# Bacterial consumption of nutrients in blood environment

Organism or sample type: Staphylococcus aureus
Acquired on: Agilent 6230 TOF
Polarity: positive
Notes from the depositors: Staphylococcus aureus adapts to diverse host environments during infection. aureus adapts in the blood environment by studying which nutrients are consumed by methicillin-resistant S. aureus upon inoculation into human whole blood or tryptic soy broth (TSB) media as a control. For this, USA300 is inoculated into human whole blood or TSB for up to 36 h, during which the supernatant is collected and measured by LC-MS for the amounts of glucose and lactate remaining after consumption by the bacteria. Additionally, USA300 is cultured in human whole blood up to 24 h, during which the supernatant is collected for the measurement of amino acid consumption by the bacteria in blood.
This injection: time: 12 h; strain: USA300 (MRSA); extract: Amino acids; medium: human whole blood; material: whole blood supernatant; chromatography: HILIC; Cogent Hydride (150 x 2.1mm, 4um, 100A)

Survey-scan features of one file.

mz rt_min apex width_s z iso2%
1172.518 4.78 7.1e3 284 - -
393.217 4.78 6.7e3 20 - -
269.029 4.80 2.3e4 11 - -
232.085 4.80 2.2e4 13 - -
210.113 4.80 1.5e4 18 - -
422.305 4.80 8.9e3 18 - -
470.361 4.80 6.5e3 9 - -
351.332 4.80 6.4e3 14 - -
325.094 4.81 2.5e4 8 - -
178.127 4.81 2.3e4 97 - -
440.231 4.81 2.2e4 18 1 -
215.125 4.81 1.7e4 8 - -
605.145 4.81 1.4e4 12 - -
356.152 4.81 1.2e4 13 - -
193.093 4.81 9.3e3 8 - -
688.455 4.81 7.5e3 9 - -
932.601 4.81 6.5e3 7 - -
299.045 4.83 2.1e4 11 - -
108.079 4.83 1.2e4 109 - -
408.312 4.83 1.1e4 24 - -
280.178 4.83 6.4e3 6 - -
1118.469 4.85 1.6e4 10 1 -
541.237 4.85 1.0e4 9 - -
1096.494 4.85 1.0e4 9 - -
501.368 4.85 7.2e3 18 - -
270.319 4.85 7.1e3 6 - -
425.210 4.85 6.8e3 10 - -
225.137 4.86 1.9e4 30 - -
165.104 4.86 1.1e4 60 - -
161.034 4.86 1.0e4 15 - -
300.280 4.86 7.8e3 11 - -
472.344 4.86 6.4e3 6 - -
428.375 4.88 3.0e4 11 1 -
376.182 4.88 1.4e4 11 - -
823.302 4.88 1.4e4 84 1 -
507.225 4.88 9.9e3 169 - -
141.136 4.88 6.7e3 53 - -
465.237 4.88 6.6e3 5 - -
450.360 4.90 1.5e4 9 - -
368.428 4.90 1.5e4 12 - -
173.032 4.90 1.2e4 50 - -
99.002 4.90 1.0e4 15 - -
432.282 4.90 6.7e3 9 - -
377.192 4.90 6.3e3 19 - -
538.394 4.91 3.2e4 111 - -
406.335 4.91 2.7e4 86 1 -
92.071 4.91 1.3e4 148 - -
521.179 4.91 1.3e4 10 - -
543.169 4.91 9.9e3 8 - -
478.322 4.91 9.1e3 12 - -
222.111 4.91 7.9e3 7 - -
255.104 4.93 1.4e4 11 - -
411.052 4.93 1.3e4 18 - -
80.046 4.93 1.1e4 6 - -
322.194 4.93 1.1e4 38 - -
204.128 4.93 9.9e3 52 - -
408.365 4.93 9.5e3 24 - -
463.213 4.93 8.8e3 8 - -
158.964 4.93 7.3e3 29 - -
127.077 4.93 6.7e3 60 - -
449.243 4.95 3.2e4 37 - -
221.098 4.95 3.1e4 10 - -
300.291 4.95 1.4e4 9 - -
81.988 4.95 1.4e4 114 - -
539.390 4.95 1.1e4 22 - -
237.098 4.95 9.7e3 9 - -
398.331 4.95 8.4e3 8 - -
430.165 4.95 8.3e3 36 - -
722.504 4.95 8.2e3 167 - -
305.029 4.95 7.9e3 6 - -
293.168 4.95 7.6e3 9 - -
228.197 4.95 6.5e3 24 - -
283.047 4.96 2.6e4 11 - -
104.106 4.96 1.4e4 57 - -
790.577 4.96 1.2e4 62 - -
468.382 4.96 9.7e3 12 - -
421.250 4.96 7.9e3 12 - -
433.216 4.96 7.2e3 8 - -
416.299 4.96 7.2e3 10 - -
553.374 4.98 3.3e4 37 1 -
210.116 4.98 1.2e4 5 - -
422.311 4.98 1.2e4 15 - -
575.413 4.98 7.8e3 12 - -
329.052 4.98 7.1e3 7 - -
575.482 4.98 7.1e3 9 - -
458.367 5.00 1.0e4 10 - -
497.254 5.00 7.4e3 38 - -
311.133 5.01 1.8e4 7 - -
585.272 5.01 1.8e4 187 1 -
490.226 5.01 1.3e4 43 - -
402.352 5.01 1.0e4 10 - -
296.149 5.01 8.5e3 26 - -
1129.496 5.01 7.6e3 636 - -
287.073 5.03 2.9e4 9 - -
350.134 5.03 2.2e4 6 - -
302.308 5.03 1.7e4 13 - -
848.560 5.03 1.2e4 66 - -
329.150 5.03 1.1e4 15 - -
309.053 5.03 9.4e3 8 - -
210.053 5.03 7.9e3 9 - -
